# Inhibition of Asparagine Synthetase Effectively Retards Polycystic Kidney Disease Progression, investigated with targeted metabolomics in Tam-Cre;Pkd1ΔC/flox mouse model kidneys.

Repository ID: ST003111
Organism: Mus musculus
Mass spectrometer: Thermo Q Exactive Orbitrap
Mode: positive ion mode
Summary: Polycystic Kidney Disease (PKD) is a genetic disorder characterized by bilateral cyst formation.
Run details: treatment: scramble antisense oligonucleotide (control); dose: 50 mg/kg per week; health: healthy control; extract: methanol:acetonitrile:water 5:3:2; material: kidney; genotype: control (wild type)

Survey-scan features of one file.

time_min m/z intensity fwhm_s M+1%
2.34 523.267 3.8e5 2 35
2.34 672.411 3.3e5 2 -
2.34 817.471 3.1e5 1 -
2.34 530.369 3.1e5 2 -
2.34 567.293 2.4e5 2 38
2.34 479.241 2.4e5 2 -
2.34 730.490 2.4e5 3 148
2.34 717.800 2.3e5 2 -
2.34 745.165 2.0e5 2 117
2.34 442.316 1.6e5 1 -
2.34 575.878 1.5e5 1 -
2.34 563.884 1.3e5 2 -
2.34 747.151 1.3e5 2 -
2.34 441.285 1.2e5 1 -
2.34 485.311 1.1e5 1 -
2.34 529.337 9.5e4 1 -
2.34 141.066 8.4e4 2 -
2.34 740.523 1.6e6 14 -
2.34 528.411 1.2e6 2 28
2.34 83.613 1.1e6 1 -
2.34 773.445 8.4e5 1 -
2.34 235.169 4.8e5 1 -
2.34 83.725 4.6e5 1 -
2.34 780.550 3.5e5 1 -
2.34 577.392 3.0e5 2 -
2.34 715.815 3.0e5 2 135
2.34 628.385 2.6e5 1 -
2.34 703.125 2.5e5 2 66
2.34 533.366 2.5e5 1 -
2.34 554.288 2.4e5 2 -
2.34 574.394 2.3e5 2 -
2.34 549.416 2.1e5 3 -
2.34 489.340 2.1e5 2 -
2.34 563.633 2.1e5 2 -
2.34 732.141 1.7e5 2 163
2.34 700.573 1.3e5 8 -
2.34 108.056 1.2e5 4 -
2.34 435.214 1.2e5 1 -
2.34 548.275 9.6e4 3 -
2.34 467.102 8.0e4 3 -
2.35 78.722 1.4e6 1 -
2.35 484.384 8.8e5 2 21
2.35 701.139 3.2e5 3 159
2.35 200.201 2.3e5 1 -
2.35 154.097 1.4e5 8 -
2.35 67.042 1.0e5 12 -
2.35 110.071 1.6e6 2 -
2.35 729.419 1.0e6 1 40
2.35 122.071 9.8e5 3 -
2.35 101.035 7.9e5 3 -
2.35 100.063 6.3e5 3 -
2.35 95.061 6.0e5 5 -
2.35 78.833 5.7e5 1 -
2.35 112.087 5.6e5 4 -
2.35 115.050 4.8e5 3 -
2.35 691.463 4.2e5 1 -
2.35 114.074 4.2e5 5 -
2.35 100.040 4.2e5 3 -
2.35 84.064 3.3e5 4 -
2.35 736.521 3.2e5 1 29
2.35 96.056 2.9e5 4 -
2.35 70.065 2.7e5 3 -
2.35 177.113 2.4e5 6 -
2.35 120.056 2.2e5 4 -
2.35 690.479 2.2e5 1 -
2.35 117.066 2.1e5 4 -
2.35 148.087 1.9e5 7 -
2.35 152.082 1.6e5 6 -
2.35 137.082 1.6e5 3 -
2.35 102.055 1.6e5 3 -
2.35 165.077 1.5e5 2 -
2.35 190.109 1.3e5 7 -
2.35 178.109 1.2e5 8 -
2.35 744.492 1.1e5 1 -
2.35 71.060 1.1e5 3 -
2.35 194.140 1.1e5 6 -
2.35 694.474 1.1e5 1 -
2.35 125.107 9.6e4 3 -
2.35 181.108 9.3e4 11 -
2.36 68.938 1.9e6 1 -
2.36 685.393 1.1e6 1 38
2.36 440.358 9.8e5 2 25
2.36 73.941 7.6e5 1 -
2.36 692.494 5.4e5 1 39
2.36 647.437 5.2e5 2 -
2.36 445.314 3.9e5 2 26
2.36 74.380 3.6e5 1 -
2.36 424.363 2.6e5 2 -
2.36 417.345 2.4e5 2 -
2.36 135.079 2.3e5 6 -
2.36 108.068 1.9e5 11 -
2.36 300.290 1.5e5 2 -
2.36 166.117 1.2e5 1 -
2.36 413.727 1.2e5 4 -
2.36 111.020 1.1e6 6 -
2.36 162.104 5.2e5 1 -
2.36 198.185 3.3e5 2 -
2.36 415.261 1.3e5 4 -
2.36 702.142 1.3e5 2 -
2.36 68.049 1.1e5 5 -
2.37 766.539 1.9e6 23 -
2.37 69.049 1.5e6 1 -
2.37 87.092 1.3e6 4 -
2.37 380.337 9.2e5 2 18
2.37 126.103 9.2e5 3 -
2.37 128.118 8.7e5 3 -
2.37 182.985 8.3e5 16 -
2.37 603.411 8.2e5 1 36
2.37 741.526 7.3e5 13 -
2.37 136.087 6.9e5 4 -
2.37 69.488 6.7e5 1 -
2.37 648.468 6.3e5 1 59
2.37 452.373 6.2e5 4 29
2.37 379.305 5.8e5 2 -
2.37 98.071 5.2e5 5 -
2.37 161.082 4.7e5 3 -
2.37 149.082 4.4e5 3 -
2.37 646.452 4.1e5 1 -
2.37 96.068 3.9e5 5 -
2.37 138.103 3.7e5 4 -
2.37 378.321 3.2e5 3 -
2.37 686.463 3.0e5 3 132
2.37 657.114 2.9e5 1 148
2.37 109.076 2.8e5 4 -
2.37 125.071 2.7e5 5 -
2.37 138.066 2.7e5 7 -
2.37 671.788 2.7e5 3 107
2.37 768.545 2.5e5 16 -
2.37 316.248 2.5e5 1 -
2.37 688.116 2.4e5 3 95
2.37 175.098 2.2e5 7 -
2.37 69.600 1.9e5 1 -
2.37 410.732 1.8e5 5 -
2.37 373.235 1.6e5 1 -
2.37 397.724 1.6e5 7 -
2.37 150.103 1.4e5 6 -
2.37 407.756 1.4e5 3 -
2.37 422.348 1.3e5 2 -
2.37 286.310 1.2e5 6 -
2.37 149.095 1.1e5 3 -
2.37 86.060 9.7e4 6 -
2.37 114.103 8.8e4 10 -
2.37 604.442 1.9e6 1 33
2.37 559.384 1.8e6 1 29
2.37 602.426 4.5e5 1 -
2.37 144.104 3.2e5 1 -
2.37 642.772 2.9e5 3 63
2.37 658.765 2.9e5 2 78
2.37 644.423 2.6e5 4 -
2.37 788.521 2.6e5 21 -
2.37 324.199 2.6e5 2 -
2.37 336.311 2.2e5 2 -
2.37 334.295 2.0e5 2 -
2.37 527.403 1.9e5 4 -
2.37 673.440 1.6e5 3 161
2.37 644.758 1.5e5 2 -
2.37 749.531 1.4e5 4 -
2.37 247.227 1.4e5 2 -
2.37 79.029 1.4e5 9 -
2.37 132.531 1.1e5 4 -
2.37 99.014 1.0e5 1 -
2.37 389.727 1.0e5 5 -
2.37 813.619 9.2e4 6 -
2.37 666.448 9.0e4 1 -
2.37 159.969 8.3e4 13 -
2.37 113.017 8.1e4 7 -
2.38 515.358 1.9e6 1 22
2.38 560.416 1.6e6 1 28
2.38 558.400 6.2e5 1 -
2.38 133.097 2.2e5 1 -
2.38 553.314 1.9e6 1 28
2.38 123.079 8.7e5 5 -
2.38 100.059 1.4e5 6 -
2.38 471.332 1.7e6 1 25
2.38 509.288 1.7e6 1 29
2.38 399.251 1.2e6 1 22
2.38 221.154 1.7e5 1 -
2.38 89.059 1.0e5 2 -
2.39 465.261 1.5e6 1 29
2.39 163.098 1.4e6 1 -
2.39 514.374 1.0e6 1 27
2.39 179.093 9.1e5 1 -
2.39 176.106 4.8e5 1 -
2.39 202.109 3.9e5 1 -
2.39 160.074 3.1e5 2 -
2.39 72.044 2.1e5 9 -
2.39 162.090 1.8e5 5 -
2.39 445.120 1.7e5 6 -
2.39 385.347 9.8e4 4 -
2.39 502.374 8.1e4 1 -
2.39 421.235 1.4e6 1 26
2.39 271.154 4.6e5 1 -
2.39 644.089 1.9e5 3 -
2.39 200.093 1.6e5 3 -
2.39 910.613 1.0e5 2 122
2.40 384.311 1.0e6 1 20
2.40 227.128 1.0e6 1 -
2.40 767.542 9.6e5 22 -
2.40 377.209 6.3e5 1 -
2.40 627.762 5.9e5 1 64
